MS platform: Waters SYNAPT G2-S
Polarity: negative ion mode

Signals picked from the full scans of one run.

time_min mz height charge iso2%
13.95 224.938 1.0e3 - -
13.95 576.864 6.7e2 - -
13.95 208.961 4.8e2 - -
13.95 176.960 4.3e2 - -
13.95 428.896 4.1e2 - -
13.95 476.836 3.6e2 - -
13.95 402.863 3.0e2 - -
13.97 308.889 7.1e2 - -
13.97 530.825 6.6e2 - -
13.97 468.854 6.1e2 - -
13.97 400.867 5.9e2 - -
13.97 360.874 4.3e2 - -
13.97 494.809 4.2e2 - -
13.97 218.983 3.7e2 - -
13.97 594.836 3.5e2 - -
13.97 528.849 3.3e2 - -
13.97 311.934 2.5e2 - -
13.99 396.890 1.4e3 - -
13.99 332.880 1.1e3 - -
13.99 462.838 8.6e2 - -
13.99 484.819 6.6e2 - -
13.99 330.898 6.3e2 - -
13.99 398.886 6.1e2 - -
13.99 464.832 5.5e2 - -
13.99 262.911 3.8e2 - -
13.99 512.811 3.0e2 - -
14.01 196.905 1.0e3 - -
14.01 260.917 1.0e3 - -
14.01 152.916 7.5e2 - -
14.01 396.846 5.7e2 - -
14.01 239.903 5.6e2 - -
14.01 460.857 5.5e2 - -
14.01 198.901 4.2e2 - -
14.01 248.887 3.9e2 - -
14.01 150.937 3.8e2 - -
14.01 436.802 3.2e2 - -
14.01 416.834 3.2e2 - -
14.01 174.864 3.1e2 - -
14.01 378.882 2.8e2 - -
14.02 540.799 1.7e3 - -
